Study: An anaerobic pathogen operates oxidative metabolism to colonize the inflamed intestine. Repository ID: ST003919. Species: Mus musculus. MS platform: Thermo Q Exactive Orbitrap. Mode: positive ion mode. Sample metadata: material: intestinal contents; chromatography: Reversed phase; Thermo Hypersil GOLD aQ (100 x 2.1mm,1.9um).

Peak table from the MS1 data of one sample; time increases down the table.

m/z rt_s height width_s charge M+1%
267.1704 270 6.7e6 3 1 15
331.1976 270 9.8e5 3 1 19
274.0743 270 7.6e5 3 1 12
337.1982 270 1.6e6 3 1 15
280.1292 271 1.4e6 3 1 17
293.1608 271 9.1e5 3 1 15
74.0964 272 8.1e5 10 1 5
338.6792 272 7.5e5 3 2 27
231.1704 273 6.8e6 1 - -
209.1223 273 8.2e5 3 1 17
191.0895 273 6.5e6 1 1 13
188.0707 273 3.2e6 1 - -
74.0964 273 9.7e5 1 - -
260.0666 273 1.6e6 3 1 12
326.0375 273 9.8e5 3 1 11
682.2643 273 8.9e5 3 2 71
304.1866 274 1.3e6 3 1 18
191.0895 274 7.2e6 2 1 12
265.6685 275 9.5e5 2 2 27
188.0707 275 6.4e6 3 1 12
118.0862 275 1.9e6 4 - -
98.5122 275 7.2e5 14 - -
384.1765 276 1.1e6 2 1 18
302.2074 276 1.1e6 3 1 16
375.1874 277 8.3e5 3 1 15
295.1653 277 1.5e6 3 1 18
509.2762 278 4.0e6 4 1 30
118.0862 279 1.8e6 5 - -
346.1973 280 7.7e5 3 1 18
467.2503 281 9.6e5 3 1 22
223.1079 281 2.2e6 3 1 11
394.7112 282 1.2e6 2 2 36
248.0919 283 2.3e6 3 1 14
225.1235 283 1.4e6 3 1 14
325.1507 283 8.0e5 3 1 16
118.0862 285 1.7e6 1 - -
263.1028 285 9.6e5 4 1 12
378.2058 286 7.9e5 2 1 19
437.2397 287 4.6e6 3 1 25
288.1919 287 1.7e6 3 1 14
118.0862 288 1.9e6 2 - -
314.1949 288 1.5e6 4 2 30
118.0862 289 1.8e6 9 - -
237.1235 290 2.4e6 3 1 13
332.1817 291 1.0e6 3 1 15
267.1340 292 1.0e6 3 1 14
229.1549 292 1.8e6 12 1 13
263.1425 292 1.2e6 3 1 12
366.1661 292 9.3e5 3 1 16
74.0964 293 9.2e5 5 1 4
514.2875 293 9.4e5 3 1 27
192.0690 294 9.1e5 3 1 8
240.1232 294 8.7e5 3 1 11
325.1507 294 8.3e5 3 1 15
305.1708 295 2.2e6 6 1 15
281.1133 295 1.7e6 3 1 14
398.1847 296 1.0e6 2 2 37
114.0914 297 2.3e6 2 1 6
245.0480 297 1.2e6 2 1 10
493.2812 297 8.4e5 3 1 32
248.0920 298 2.4e6 3 1 16
406.1587 299 8.0e5 3 1 21
384.1767 299 3.5e6 3 1 18
295.1654 299 1.5e6 3 1 14
336.2282 300 1.0e6 3 1 17
245.1610 301 7.8e5 3 1 11
295.1402 302 1.3e6 3 1 15
295.1291 302 1.6e6 3 1 15
467.2502 304 1.4e6 2 - -
257.6384 304 7.9e5 3 2 25
461.2395 305 7.3e5 3 - -
190.0500 306 1.5e6 2 1 11
314.2074 306 1.0e6 4 1 18
118.0862 307 1.7e6 3 - -
483.2452 307 1.2e6 3 1 23
356.7087 307 8.6e5 3 2 32
301.1508 308 2.2e6 3 1 12
87.0445 308 1.0e6 3 1 5
213.0735 308 9.1e5 3 1 8
362.2075 308 1.6e6 2 1 21
425.1919 308 1.1e6 4 - -
268.1181 308 7.8e5 3 1 16
466.1614 308 7.5e5 3 1 18
344.1453 309 1.7e6 4 1 15
234.1338 310 9.2e5 3 1 12
336.2281 312 2.3e6 3 1 20
207.1017 313 3.6e6 3 1 12
332.1816 313 8.7e5 3 1 20
210.1126 314 1.5e6 3 1 12
74.0964 314 9.8e5 12 - -
231.1705 315 5.4e6 3 1 12
74.0964 316 1.4e6 7 - -
305.1708 316 9.2e5 3 1 14
325.1395 316 7.3e5 3 1 17
453.2345 317 8.0e6 2 1 21
467.2503 317 1.6e6 2 1 23
362.1922 318 7.5e5 3 1 13
281.1497 318 3.4e6 3 1 15
118.0862 318 1.9e6 19 - -
263.1425 318 8.4e5 3 1 11
